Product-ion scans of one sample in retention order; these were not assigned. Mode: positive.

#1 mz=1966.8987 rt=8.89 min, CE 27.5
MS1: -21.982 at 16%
       m/e norm. int.
=====================
   146.983        108
   184.074        999
   198.090         83
   313.275         25
   571.472         20
   597.487         21
   599.508         48
   621.488        549
   622.492        210
   647.502         24
   745.479        258
   746.480         82
   782.575         53
   804.552        221
   805.557         79

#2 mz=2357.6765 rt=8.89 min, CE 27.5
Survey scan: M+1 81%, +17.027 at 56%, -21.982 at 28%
       m/e norm. int.
=====================
   184.074        999
   185.077         64
   198.089        108
   262.828         22
   388.235         25
   507.819         58
   597.487         32
   599.507         63
   621.488        835
   622.492        235
   647.504         73
   721.475         26
   734.556         32
   745.480        416
   746.482        120
   780.549         41
   782.571         80
   804.553        391
   805.556        161
   830.570         39

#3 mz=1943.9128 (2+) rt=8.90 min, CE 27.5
       m/e norm. int.
=====================
   268.304         67
   300.311         70
   439.424         88
   621.491        215
   622.491        116
   732.560        130
   745.474        103
   782.570        999
   783.582        462
   804.551        171
   805.552        157
  1540.140        112
  2525.635        119

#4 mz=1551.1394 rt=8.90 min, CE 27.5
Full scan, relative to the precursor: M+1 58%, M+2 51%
       m/e norm. int.
=====================
   125.000         28
   184.074        999
   185.077         54
   621.489         24

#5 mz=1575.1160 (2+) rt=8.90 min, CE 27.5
       m/e norm. int.
=====================
   420.592         65
   488.257         61
   527.800         62
   583.865         65
   599.503         73
   621.487        999
   622.493        206
   647.503        101
   745.483        518
   746.483        101
   754.533        101
   782.575        309
   788.268         68
   804.555        820
   805.549         82
   914.067         70
  1575.098         95
  1751.781         80
  1755.052         93
  2149.371         87
  2377.688         89

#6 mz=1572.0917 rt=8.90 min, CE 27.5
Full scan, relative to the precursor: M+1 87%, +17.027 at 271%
       m/e norm. int.
=====================
   125.000         37
   184.074        999
   647.504         41
   771.492         22
   782.578         32

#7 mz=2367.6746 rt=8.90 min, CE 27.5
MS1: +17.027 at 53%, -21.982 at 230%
       m/e norm. int.
=====================
   177.140         42
   184.074        999
   185.077         43
   198.090         95
   210.952         45
   340.863         51
   474.040         55
   478.331         82
   479.322         53
   505.342         52
   526.333         92
   599.506         83
   621.488        700
   622.493         75
   745.476        373
   804.555        379
  1059.040         60
  2012.669         74

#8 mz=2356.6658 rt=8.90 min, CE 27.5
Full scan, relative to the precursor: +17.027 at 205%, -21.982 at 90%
       m/e norm. int.
=====================
   184.074        999
   185.078         38
   198.089         90
   340.650         33
   367.527         35
   466.425         43
   517.679         40
   581.707         40
   621.486        523
   622.493        100
   745.477        247
   746.485         95
   754.540         48
   782.583         69
   804.553        262
   805.565         78

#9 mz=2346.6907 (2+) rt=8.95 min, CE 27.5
       m/e norm. int.
=====================
   334.491         64
   380.641         60
   401.800         72
   598.493        102
   621.488        502
   622.494        271
   647.504        188
   648.509        100
   709.337         76
   721.480        160
   722.481        105
   745.476        417
   746.490        148
   754.533         84
   780.558        147
   781.569         92
   782.571        999
   783.576        260
   791.627         78
   804.553        556
   805.558        305
   806.562        154
   830.579        155
   831.570        192
  1564.146        138
  1565.119        107
  1808.881         97
  2041.077        105
  2321.646        104
  2426.425        107

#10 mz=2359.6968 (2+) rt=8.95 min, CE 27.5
       m/e norm. int.
=====================
   367.755         67
   599.505        103
   621.486        839
   622.488        366
   623.487        130
   647.502        283
   648.509        159
   654.777         96
   721.479        137
   722.485         88
   728.181         95
   745.482        584
   746.486        404
   747.483        140
   754.540        110
   758.577         84
   771.495        260
   780.558        209
   781.562        188
   782.568        556
   783.578        279
   804.554        999
   805.560        421
   806.555        161
   808.591        258
   809.594        137
   830.570        374
   831.574        221
  2139.116        117

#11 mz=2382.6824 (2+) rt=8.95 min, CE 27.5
       m/e norm. int.
=====================
   461.138         27
   489.237         39
   507.923         43
   597.498         52
   599.508         57
   621.487        934
   622.490        315
   623.496         54
   647.503        341
   648.511        103
   649.519         33
   721.487         43
   745.480        611
   746.484        246
   771.500        208
   772.498         68
   780.559         76
   782.573         43
   804.554        999
   805.559        344
   806.557         65
   830.570        344
   831.578        118
  1105.243         40
  1587.106         44
  1613.148         47
  2328.063         35
  2789.501         36
  3921.504         40

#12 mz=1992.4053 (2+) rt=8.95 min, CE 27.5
       m/e norm. int.
=====================
   313.273         39
   489.242         32
   575.506         35
   597.485         95
   598.488         31
   599.505         95
   600.512         35
   621.487        999
   622.491        420
   623.497         69
   625.528         64
   647.503        625
   648.505        225
   649.509         53
   721.480         72
   745.480        623
   746.484        319
   747.489         54
   771.494        386
   772.496        179
   780.547        142
   781.560         55
   782.575        120
   790.828         27
   804.552        804
   805.557        413
   806.558        117
   808.587         70
   830.570        521
   831.566        219
   832.587         43
  1207.199         36
  1867.663         33
  2426.544         34
  3206.146         36

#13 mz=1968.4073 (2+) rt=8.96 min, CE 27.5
       m/e norm. int.
=====================
   304.893         62
   362.906         63
   478.330         87
   597.490        236
   598.493        114
   599.498        113
   621.487        999
   622.490        631
   623.491         89
   647.501        412
   648.508        190
   721.481        204
   722.484        140
   745.481        689
   746.477        291
   755.541         80
   758.576        135
   771.499        206
   772.503        100
   780.560        338
   781.562        260
   782.571        981
   783.573        308
   804.555        812
   805.561        567
   806.569        200
   807.571         89
   808.583        411
   809.587         87
   830.566        317
   831.573        203
   984.771         80
  1564.139        172
  1649.750         90
  3033.997        109
  3662.127        106

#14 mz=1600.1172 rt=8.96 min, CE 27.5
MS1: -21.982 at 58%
       m/e norm. int.
=====================
   117.267         26
   142.645         28
   146.982        272
   169.027         31
   184.074        724
   185.078         60
   190.395         39
   191.032         36
   198.090         95
   276.525         44
   313.278         43
   374.745         52
   404.787         51
   599.505         64
   621.487        999
   622.488        264
   647.502        394
   648.509        104
   728.028         65
   745.479        270
   746.488        125
   771.502        104
   804.557        234
   805.562         88
   830.568        103

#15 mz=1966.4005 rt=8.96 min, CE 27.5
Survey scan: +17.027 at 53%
       m/e norm. int.
=====================
   136.897         30
   146.982        360
   169.365         32
   184.074        689
   193.431         38
   198.089        133
   210.450         39
   246.383         34
   264.783         41
   312.108         49
   313.277         67
   571.474         72
   575.508        120
   597.487        199
   599.504         83
   621.487        999
   622.494        374
   647.506        208
   648.506         74
   721.488         84
   745.474        396
   746.491        102
   754.548         65
   771.505         92
   780.558        111
   804.551        297
   805.565         90
   830.561         88
   857.265         62
  1029.156         56
  1620.547         60

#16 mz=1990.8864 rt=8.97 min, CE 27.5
       m/e norm. int.
=====================
   139.821         22
   146.982        235
   184.074        219
   198.089        129
   209.499         27
   219.032         27
   249.711         28
   313.274         67
   339.292         40
   361.776         37
   375.832         34
   404.860         35
   469.869         33
   597.485         42
   599.507         77
   608.485         36
   621.487        999
   622.491        286
   647.504        422
   648.504         95
   745.481        431
   746.483         93
   771.501        151
   804.552        342
   805.565        106
   830.574        164
   831.573         48
   878.171         39
  1268.789         49

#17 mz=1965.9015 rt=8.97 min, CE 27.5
       m/e norm. int.
=====================
   144.367         49
   146.982        366
   146.991         53
   184.074        664
   198.089        190
   237.952         61
   299.189         61
   356.729         68
   410.541         79
   437.365         83
   586.709         93
   597.489        193
   621.489        999
   622.489        400
   647.505        200
   721.478        139
   745.479        485
   746.486         92
   771.494        107
   780.560        207
   804.550        427
   805.558        137

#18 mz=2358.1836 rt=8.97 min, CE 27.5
       m/e norm. int.
=====================
   173.213         26
   184.074        999
   185.078         39
   198.089        174
   226.814         34
   313.274         48
   575.499         74
   597.487        243
   598.490         69
   599.503         85
   600.502         38
   600.616         43
   621.488        940
   622.487        323
   623.488         51
   625.529         48
   647.501        373
   648.510        138
   721.482        219
   722.485         63
   745.479        477
   746.485        186
   747.491         55
   771.501        162
   772.496         54
   780.553        242
   781.563        107
   804.554        480
   805.565        174
   830.564        176
   831.560         56

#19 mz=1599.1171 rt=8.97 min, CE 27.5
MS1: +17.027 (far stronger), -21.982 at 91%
       m/e norm. int.
=====================
   119.853         24
   121.602         26
   146.982         49
   184.074        999
   185.077         38
   198.090         38
   202.319         33
   218.748         37
   362.408         42
   621.491        183
   647.511        115
   745.477         91
   804.563         84
  1084.709         54
  1359.195         70

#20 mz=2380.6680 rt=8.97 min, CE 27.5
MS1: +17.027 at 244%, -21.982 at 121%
       m/e norm. int.
=====================
   184.074        999
   198.088        100
   279.666         63
   414.484         82
   494.004         79
   499.304         77
   526.332         94
   597.489        113
   621.492        255
   622.491        130
   628.638         90
   647.502        252
   648.503        107
   695.829         84
   721.484        136
   745.485        180
   746.488        103
   750.956         86
   771.498        117
   780.549         92
   804.549        184
  1670.785        100
  1701.759         94
  1708.173         97

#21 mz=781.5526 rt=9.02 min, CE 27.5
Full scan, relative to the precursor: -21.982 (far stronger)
       m/e norm. int.
=====================
    57.070         22
    81.070         30
    86.097        341
    91.952         53
    95.086         47
   146.982        999
   147.986         44
   184.074        793
   465.238         25
   466.241         35
   576.510        205
   597.486         66
   598.491        446
   722.487         78
   781.547         28

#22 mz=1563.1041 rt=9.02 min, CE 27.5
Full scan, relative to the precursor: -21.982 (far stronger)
       m/e norm. int.
=====================
   125.000         55
   146.982        454
   154.048         33
   154.272         35
   161.097         39
   184.074        999
   198.090         58
   211.064         42
   261.775         46
   285.741         58
   388.002         51
   393.106         57
   516.338         52
   549.815         56
   575.510        109
   576.519         78
   597.489        442
   598.492        245
   621.489        544
   622.493        265
   637.808         71
   647.508         80
   721.484        225
   745.479        167
   746.488         90
   780.558        236
   781.569         76
   804.561         83
   805.564        107

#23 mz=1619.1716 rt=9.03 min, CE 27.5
       m/e norm. int.
=====================
   125.000         32
   184.074        999
   185.077         51
   758.573         27

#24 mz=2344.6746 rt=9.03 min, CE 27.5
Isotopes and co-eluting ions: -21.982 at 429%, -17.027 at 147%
       m/e norm. int.
=====================
   184.075        999
   198.090        331
   223.562        208
   519.760        209
   597.492        353
   622.502        256
   721.480        442
   938.853        267
  1020.041        250
  1079.769        271
  1510.211        276
  1605.683        311
  1851.961        366
  2140.776        296

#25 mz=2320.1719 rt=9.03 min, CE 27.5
       m/e norm. int.
=====================
   166.571         36
   184.074        999
   198.090        170
   201.086         43
   213.908         39
   255.485         50
   274.809         49
   307.400         52
   344.983         49
   425.813         56
   444.894         55
   457.362         61
   478.333        117
   502.332        117
   575.507        137
   597.489        366
   621.491        183
   721.356         82
   721.476        350
   745.485         94
   758.571        105
   778.569         64
   780.548        454
  1328.032         82
  1654.189         70

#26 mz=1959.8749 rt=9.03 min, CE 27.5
       m/e norm. int.
=====================
   146.982         36
   148.795         26
   153.408         33
   157.463         27
   184.074        999
   185.077         73
   234.493         35
   236.308         36
   630.941         44
   744.857         47
   918.270         52

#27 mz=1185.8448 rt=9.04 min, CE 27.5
       m/e norm. int.
=====================
    91.951        999
   146.982        388
   310.086        259
   419.680        263
   947.406        292

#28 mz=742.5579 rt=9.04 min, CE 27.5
       m/e norm. int.
=====================
    77.065         31
    91.949         83
    91.955         77
   109.913         34
   113.109         34
   184.074        999
   222.272         35
   291.061         43
   295.936         38
   400.799         39
   453.785         35

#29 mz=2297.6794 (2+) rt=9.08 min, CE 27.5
       m/e norm. int.
=====================
   575.507        118
   576.512         49
   597.487        600
   598.490        261
   599.495         36
   721.481        561
   722.484        224
   723.490         36
   758.577         63
   772.588         42
   773.588         30
   780.554        999
   781.557        506
   782.558        104
  1538.120         79
  1539.123         89
  1540.149         51

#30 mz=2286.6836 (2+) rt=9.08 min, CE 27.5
       m/e norm. int.
=====================
   324.575         21
   575.505         87
   597.487        457
   598.489        213
   599.494         40
   721.480        369
   721.599         30
   722.482        232
   723.488         44
   758.572        684
   759.577        274
   760.574         49
   772.591         73
   773.601         32
   780.430         20
   780.554        999
   781.557        487
   781.687         42
   782.565        117
   783.576         31
   826.866         26
   831.695         27
  1385.164         28
  1516.149        143
  1517.143        112
  1518.135         50
  1538.111        119
  1539.138        122
  1540.116         91
  2391.413         34
  4246.191         39

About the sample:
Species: Mus musculus
MS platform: Thermo Q Exactive Orbitrap
Study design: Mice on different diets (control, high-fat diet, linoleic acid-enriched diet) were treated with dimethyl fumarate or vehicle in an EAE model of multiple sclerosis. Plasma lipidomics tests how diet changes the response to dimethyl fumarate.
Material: blood plasma
Medium: linoleic acid-enriched diet
Treatment: dimethyl fumarate
Sample: chromatography: Reversed phase; Thermo Acclaim C30 (150 x 2.1mm,3um); sample source: Plasma
Project: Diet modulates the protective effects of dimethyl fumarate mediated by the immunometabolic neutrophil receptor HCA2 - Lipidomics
